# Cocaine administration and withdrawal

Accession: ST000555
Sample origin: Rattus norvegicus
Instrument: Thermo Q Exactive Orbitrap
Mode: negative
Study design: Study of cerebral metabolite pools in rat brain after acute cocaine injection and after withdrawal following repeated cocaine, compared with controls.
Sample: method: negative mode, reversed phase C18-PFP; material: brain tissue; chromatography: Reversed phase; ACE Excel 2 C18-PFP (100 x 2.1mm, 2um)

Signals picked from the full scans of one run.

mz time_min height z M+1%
590.9 0.68 1.9e4 - -
889.7 0.68 1.9e4 - -
792.9 0.68 1.8e4 - -
537.8 0.68 1.7e4 - -
787.0 0.68 1.6e4 - -
727.2 0.68 1.6e4 - -
578.1 0.68 1.5e4 - -
785.2 0.68 1.4e4 - -
262.0 0.68 1.3e4 - -
442.9 0.69 3.7e4 1 35
252.1 0.69 3.7e4 - -
130.0 0.69 3.0e4 - -
317.3 0.69 2.6e4 - -
256.0 0.69 2.5e4 - -
396.3 0.69 2.5e4 - -
422.2 0.69 2.1e4 - -
604.9 0.69 2.0e4 - -
824.5 0.69 1.4e4 - -
132.1 0.69 1.3e4 - -
148.0 0.69 1.3e4 - -
322.2 0.69 3.2e4 - -
382.0 0.69 3.1e4 - -
231.1 0.69 2.5e4 - -
867.6 0.69 2.0e4 - -
211.1 0.69 1.9e4 - -
159.0 0.69 1.7e4 - -
153.0 0.69 1.7e4 - -
599.8 0.69 1.4e4 - -
643.9 0.69 1.2e4 - -
241.2 0.69 1.2e4 - -
391.0 0.70 3.7e4 - -
350.1 0.70 3.7e4 - -
363.0 0.70 2.9e4 - -
257.1 0.70 2.2e4 - -
264.0 0.70 1.9e4 - -
209.1 0.70 1.7e4 - -
446.0 0.70 9.0e3 - -
379.1 0.71 4.1e4 - -
521.1 0.71 3.4e4 1 33
349.1 0.71 3.1e4 - -
103.1 0.71 2.7e4 - -
719.9 0.71 1.2e4 - -
904.8 0.71 1.2e4 - -
295.9 0.71 1.2e4 - -
546.3 0.71 8.4e3 - -
689.0 0.71 4.1e4 1 34
669.5 0.71 1.8e4 - -
882.4 0.71 1.5e4 - -
884.8 0.71 1.0e4 - -
873.0 0.71 1.0e4 - -
205.1 0.71 7.0e3 - -
844.4 0.72 3.9e4 - -
714.5 0.72 2.3e4 - -
675.8 0.72 1.7e4 - -
948.0 0.73 2.2e4 - -
843.2 0.73 9.4e3 - -
140.1 0.73 6.6e3 - -
96.4 0.73 6.5e3 - -
846.9 0.73 5.7e3 - -
281.0 0.73 2.9e4 - -
708.9 0.73 2.8e4 - -
539.0 0.73 1.3e4 - -
371.1 0.73 1.3e4 - -
518.0 0.73 1.3e4 - -
176.1 0.73 9.5e3 - -
586.1 0.73 7.4e3 - -
701.0 0.73 5.9e3 - -
883.0 0.74 3.8e4 1 42
424.7 0.74 2.9e4 - -
516.1 0.74 2.3e4 - -
618.0 0.74 1.5e4 - -
987.0 0.74 1.3e4 1 20
959.9 0.74 1.2e4 - -
320.0 0.74 1.1e4 - -
491.0 0.74 1.1e4 - -
527.9 0.74 9.6e3 - -
779.2 0.74 9.2e3 - -
876.8 0.74 8.7e3 - -
435.0 0.74 7.4e3 - -
194.1 0.74 7.2e3 - -
631.2 0.74 7.2e3 - -
791.9 0.74 6.5e3 1 76
974.2 0.74 6.2e3 - -
533.0 0.74 5.7e3 - -
889.0 0.75 3.8e4 1 56
355.2 0.75 2.5e4 1 27
546.8 0.75 1.7e4 - -
608.9 0.75 1.5e4 1 53
412.1 0.75 1.4e4 - -
702.1 0.75 1.3e4 1 55
263.0 0.75 1.2e4 - -
992.2 0.75 1.2e4 1 62
206.0 0.75 1.1e4 - -
871.1 0.75 1.1e4 1 37
805.1 0.75 9.3e3 - -
326.2 0.75 9.0e3 - -
696.1 0.75 8.4e3 - -
967.1 0.75 6.9e3 - -
753.8 0.75 6.4e3 1 49
401.0 0.75 5.8e3 - -
443.9 0.75 2.9e4 1 30
697.1 0.75 1.9e4 - -
456.0 0.75 1.6e4 - -
423.2 0.75 1.5e4 - -
562.0 0.75 1.4e4 - -
721.1 0.75 8.6e3 - -
818.3 0.75 8.1e3 - -
291.2 0.75 7.8e3 - -
973.5 0.75 6.5e3 - -
129.0 0.76 3.3e4 - -
354.2 0.76 2.4e4 - -
283.2 0.76 1.7e4 - -
220.1 0.76 1.5e4 - -
350.2 0.76 9.4e3 - -
100.0 0.76 6.9e3 - -
800.2 0.76 6.6e3 - -
845.0 0.77 2.4e4 1 40
378.9 0.77 1.4e4 - -
97.0 0.77 1.0e4 - -
450.1 0.77 8.3e3 1 32
215.2 0.77 5.7e3 - -
225.1 0.77 3.0e4 1 24
606.0 0.77 2.5e4 1 40
485.0 0.77 1.3e4 1 38
380.1 0.77 9.0e3 1 40
465.2 0.77 6.0e3 - -
502.4 0.78 4.1e4 - -
233.2 0.78 1.8e4 - -
144.1 0.79 2.9e4 - -
365.2 0.79 2.5e4 - -
538.2 0.79 9.3e3 - -
188.1 0.80 2.3e4 - -
367.1 0.80 1.2e4 - -
242.1 0.80 9.9e3 - -
648.1 0.80 9.1e3 1 61
532.0 0.80 9.1e3 - -
398.1 0.80 8.6e3 1 28
442.0 0.80 8.4e3 - -
466.1 0.80 5.6e3 - -
251.2 0.80 3.1e4 - -
160.1 0.80 1.9e4 - -
278.2 0.80 1.5e4 - -
196.1 0.80 1.4e4 - -
372.1 0.80 1.3e4 - -
414.0 0.80 1.3e4 - -
305.1 0.80 1.1e4 - -
259.2 0.80 9.8e3 - -
469.2 0.80 7.8e3 - -
527.1 0.80 7.6e3 - -
448.2 0.80 6.9e3 1 39
529.0 0.80 6.8e3 - -
420.9 0.80 5.9e3 - -
260.2 0.80 5.8e3 - -
211.2 0.80 5.7e3 - -
217.1 0.81 2.1e4 1 17
239.2 0.81 2.0e4 - -
351.1 0.81 1.6e4 1 15
756.8 0.81 1.5e4 1 30
470.9 0.81 1.1e4 1 13
366.1 0.81 9.5e3 - -
441.1 0.81 9.2e3 - -
240.2 0.81 7.4e3 - -
296.1 0.81 7.2e3 - -
407.3 0.81 7.1e3 - -
267.1 0.82 8.5e3 1 19
262.1 0.82 6.5e3 - -
435.1 0.82 6.4e3 - -
484.4 0.82 5.7e3 - -
335.1 0.83 2.6e4 1 19
384.2 0.83 6.0e3 - -
256.2 0.83 2.9e4 - -
658.1 0.83 1.8e4 1 34
839.3 0.83 1.0e4 1 36
771.2 0.83 8.5e3 1 28
85.1 0.83 6.4e3 - -
425.1 0.84 1.6e4 - -
201.2 0.84 9.7e3 - -
424.3 0.84 9.3e3 - -
845.0 0.84 7.0e3 - -
760.3 0.84 6.1e3 - -
383.2 0.85 2.2e4 - -
705.2 0.85 8.1e3 - -
601.2 0.86 2.0e4 - -
181.0 0.86 7.0e3 - -
892.9 0.86 2.6e4 1 40
700.1 0.86 1.0e4 - -
701.1 0.86 8.7e3 1 31
619.9 0.87 1.3e4 - -
292.1 0.87 1.2e4 - -
238.1 0.87 1.0e4 - -
334.2 0.87 8.5e3 - -
321.1 0.87 8.3e3 1 26
208.0 0.87 7.1e3 - -
127.1 0.87 5.9e3 - -
194.1 0.88 1.4e4 - -
174.1 0.88 1.4e4 - -
327.2 0.88 7.1e3 - -
162.1 0.88 6.2e3 - -
236.1 0.89 1.9e4 - -
215.1 0.89 6.5e3 - -
